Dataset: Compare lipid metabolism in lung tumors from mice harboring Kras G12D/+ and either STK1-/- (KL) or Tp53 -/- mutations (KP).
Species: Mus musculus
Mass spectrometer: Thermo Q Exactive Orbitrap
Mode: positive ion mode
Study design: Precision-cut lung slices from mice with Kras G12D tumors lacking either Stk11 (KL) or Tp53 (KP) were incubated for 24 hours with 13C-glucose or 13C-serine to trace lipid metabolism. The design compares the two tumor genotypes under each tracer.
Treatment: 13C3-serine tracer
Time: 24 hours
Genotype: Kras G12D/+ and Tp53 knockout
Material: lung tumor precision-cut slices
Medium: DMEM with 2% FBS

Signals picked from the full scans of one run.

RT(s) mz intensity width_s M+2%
19 313.209 7.4e5 3 -
64 734.568 5.7e5 2 9
88 608.089 5.1e5 7 -
90 308.091 6.1e5 10 -
90 345.087 1.4e6 10 -
90 515.212 5.7e5 4 -
90 348.070 5.4e5 8 13
91 537.194 5.3e5 6 -
91 364.197 1.6e6 8 -
94 260.113 1.6e6 10 -
97 378.213 1.6e6 15 -
98 314.779 1.4e6 12 -
98 396.009 8.7e5 16 62
98 256.821 3.5e6 12 -
98 430.696 2.0e6 11 -
98 455.964 7.8e5 15 -
98 260.027 6.2e5 28 -
99 370.740 1.0e6 10 -
99 316.776 9.4e5 12 -
99 453.967 8.7e5 11 -
99 268.104 7.1e5 10 -
99 372.737 1.9e6 10 -
99 432.693 1.9e6 10 -
99 374.734 1.5e6 10 -
99 434.690 1.0e6 11 -
99 428.699 9.3e5 8 -
100 338.050 2.7e6 25 -
100 254.823 2.5e6 13 -
100 266.136 1.2e6 11 -
100 548.610 1.0e6 8 -
100 492.648 9.5e5 8 -
100 312.782 9.4e5 11 -
100 258.817 1.8e6 11 -
100 488.654 1.3e6 9 -
100 550.607 7.9e5 9 -
100 606.569 6.9e5 9 -
100 376.731 6.4e5 10 -
100 608.566 5.4e5 10 -
101 280.151 2.5e6 8 -
101 272.794 8.7e5 19 -
101 546.613 8.0e5 9 -
101 564.584 6.9e5 15 -
101 490.652 1.5e6 10 -
101 340.047 9.1e5 24 -
101 279.145 7.7e5 28 -
101 271.964 7.6e5 18 -
101 504.628 6.7e5 14 -
101 390.708 6.6e5 17 -
101 508.623 5.2e5 12 -
102 326.956 1.6e6 22 -
102 296.125 1.0e6 6 -
102 448.667 8.7e5 14 -
102 446.670 8.4e5 15 -
102 478.785 6.9e5 14 -
102 584.832 7.3e5 16 -
102 394.785 5.1e5 12 -
103 444.871 1.7e6 17 -
103 418.829 9.4e5 13 -
103 388.711 7.8e5 17 -
103 422.823 6.3e5 15 -
103 398.779 5.1e5 12 -
103 442.874 1.9e6 15 -
103 524.877 1.3e6 15 -
103 261.130 1.3e6 25 -
103 420.826 1.2e6 14 -
103 526.874 1.2e6 16 -
103 606.880 9.1e5 15 -
103 302.912 8.8e5 19 -
103 608.876 8.6e5 14 -
103 396.782 7.6e5 14 -
103 360.871 7.1e5 16 -
103 305.156 6.4e5 27 -
103 348.202 6.2e5 17 -
103 304.909 5.9e5 19 -
103 560.788 5.5e5 14 -
104 654.968 2.4e6 22 -
104 550.918 1.3e6 18 17
104 274.964 1.1e6 19 -
104 328.954 6.4e5 18 -
104 666.835 5.6e5 12 -
104 446.868 5.5e5 16 -
104 384.915 1.9e6 18 -
104 574.962 1.3e6 20 -
104 386.912 1.3e6 18 -
104 280.865 8.6e5 17 -
104 270.797 7.1e5 19 -
104 506.626 7.0e5 15 -
104 520.973 5.9e5 19 -
104 454.740 5.9e5 12 -
105 632.921 1.0e6 17 -
105 278.868 9.4e5 14 -
105 502.829 9.1e5 14 -
105 714.924 7.6e5 17 -
105 582.835 6.5e5 13 -
105 480.782 5.1e5 12 -
105 299.008 5.1e6 25 -
105 466.918 3.2e6 17 63
105 548.921 2.1e6 17 -
105 500.832 6.9e5 14 -
105 627.020 6.7e5 23 -
105 436.800 5.9e5 15 -
106 736.971 1.5e6 21 -
106 500.991 1.1e6 29 -
106 460.845 7.3e5 15 -
106 362.868 6.7e5 17 -
106 410.957 2.1e6 21 -
106 630.924 1.6e6 17 -
106 564.895 7.8e5 16 -
106 301.127 7.7e5 21 -
106 690.879 6.5e5 16 -
107 572.966 4.6e6 21 -
107 679.013 3.2e6 24 -
107 262.925 2.1e6 21 -
107 688.882 6.5e5 14 -
107 738.968 5.2e5 22 -
108 588.940 1.1e6 20 -
108 712.927 1.1e6 18 -
108 582.994 6.8e5 27 -
108 402.886 6.6e5 14 -
108 270.001 4.5e6 32 -
108 506.937 1.7e6 21 -
108 418.988 1.2e6 27 -
108 545.018 1.1e6 27 -
108 482.892 1.1e6 17 -
108 694.987 7.3e5 24 -
109 463.014 1.1e6 26 -
109 400.889 7.2e5 18 -
109 670.942 7.0e5 19 -
109 646.898 6.5e5 15 -
109 254.983 1.9e6 31 -
109 458.848 7.3e5 15 -
110 392.105 2.3e6 17 -
110 598.013 1.2e6 27 -
110 566.892 5.6e5 15 -
110 354.024 5.0e5 17 -
110 530.981 3.3e6 25 -
110 314.982 1.1e6 21 -
110 317.101 8.7e5 21 -
110 656.965 8.2e5 21 -
110 508.934 7.5e5 19 -
110 426.931 6.8e5 19 -
110 355.046 6.2e5 19 -
110 342.930 6.1e5 17 -
110 377.105 5.6e5 16 -
110 728.901 5.2e5 13 -
111 484.889 8.0e5 18 -
111 298.069 5.6e5 18 -
111 542.848 5.3e5 14 -
111 284.009 5.1e5 21 -
111 424.933 1.8e6 21 -
111 448.143 1.4e6 17 -
111 285.975 9.9e5 27 -
111 474.108 5.1e5 13 -
112 448.978 4.9e6 27 -
112 391.121 1.2e6 17 -
112 286.970 1.0e6 27 -
112 276.902 9.8e5 19 -
113 366.975 3.5e6 29 -
113 326.056 1.5e6 26 -
113 340.071 1.3e6 26 -
113 298.024 9.5e5 23 -
113 397.170 6.9e5 17 -
113 464.952 6.7e5 21 -
113 444.098 1.2e6 16 -
113 526.101 8.9e5 15 -
113 328.035 5.9e5 24 -
114 419.152 1.0e6 18 -
114 433.168 7.2e5 17 -
114 302.073 2.2e6 18 -
114 612.984 1.3e6 24 -
114 553.168 1.1e6 18 -
114 282.191 7.5e5 35 -
114 619.197 6.5e5 16 -
115 378.069 1.7e6 17 -
115 284.993 6.8e5 31 -
115 408.079 5.9e5 15 -
115 270.956 5.7e5 24 -
115 277.105 5.2e5 35 -
115 300.946 1.2e6 25 -
115 303.120 9.9e5 25 -
115 384.077 6.4e5 15 -
121 311.089 1.0e6 31 -
121 390.994 5.9e5 28 -
121 295.115 7.7e5 32 -
122 531.002 7.2e5 30 -
122 310.040 5.1e5 34 -
124 292.959 8.1e5 29 -
124 283.115 5.4e5 31 -
124 313.104 5.5e5 32 -
125 299.089 6.9e5 30 -
125 298.089 6.4e5 29 -
129 357.131 6.5e5 31 -
129 279.120 5.3e5 31 -
147 291.095 7.6e5 27 -
152 286.140 1.1e6 30 -
152 344.984 9.1e5 80 -
152 269.135 7.3e5 30 -
153 262.982 6.5e5 113 -
155 268.131 3.8e6 30 -
158 274.139 1.8e6 30 -
